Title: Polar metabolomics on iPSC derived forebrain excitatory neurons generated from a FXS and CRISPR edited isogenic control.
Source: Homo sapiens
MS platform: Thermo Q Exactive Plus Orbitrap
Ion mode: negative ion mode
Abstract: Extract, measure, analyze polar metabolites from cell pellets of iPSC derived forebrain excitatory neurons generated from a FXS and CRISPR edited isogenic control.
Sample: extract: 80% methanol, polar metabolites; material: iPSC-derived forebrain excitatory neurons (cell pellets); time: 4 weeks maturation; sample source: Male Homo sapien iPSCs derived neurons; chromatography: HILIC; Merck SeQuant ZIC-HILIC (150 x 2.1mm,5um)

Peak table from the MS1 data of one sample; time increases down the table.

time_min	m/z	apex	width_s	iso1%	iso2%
1.93	325.311	1.1e5	13	-	-
1.93	222.078	1.1e5	10	-	-
1.93	778.576	1.1e5	10	-	-
1.93	399.158	1.0e5	9	-	-
1.93	226.181	1.0e5	23	-	-
1.93	229.072	1.0e5	7	-	-
1.93	278.116	1.0e5	19	-	-
1.93	108.044	9.9e4	6	-	-
1.93	267.100	9.9e4	9	-	-
1.93	267.144	9.8e4	10	-	-
1.93	749.533	9.4e4	9	-	-
1.93	239.060	8.9e4	11	-	-
1.93	100.003	8.8e4	7	-	-
1.93	246.100	8.0e4	10	-	-
1.93	238.072	7.6e4	6	-	-
1.93	294.111	7.6e4	6	-	-
1.93	227.068	7.4e4	7	-	-
1.93	250.085	6.7e4	6	-	-
1.93	242.176	6.6e4	10	-	-
1.93	235.074	6.6e4	6	-	-
1.93	254.116	6.3e4	9	-	-
1.93	522.490	1.8e5	9	44	-
1.93	563.553	1.7e5	9	30	-
1.93	291.200	1.6e5	11	-	-
1.93	599.501	1.4e5	10	-	-
1.93	580.340	1.1e5	9	36	-
1.93	279.127	1.1e5	7	-	-
1.93	305.216	9.0e4	8	-	-
1.93	561.453	7.9e4	10	-	-
1.93	565.447	7.8e4	11	-	-
1.93	225.222	6.9e4	7	-	-
1.93	697.482	6.4e4	14	-	-
1.93	368.317	6.0e4	13	-	-
1.93	524.277	5.8e4	10	-	-
1.93	559.437	5.3e4	9	-	-
1.93	309.153	4.4e4	9	-	-
1.93	644.599	4.0e4	10	-	-
1.93	323.188	3.1e4	14	-	-
1.95	572.482	1.6e5	10	-	-
1.95	868.572	1.5e5	11	-	-
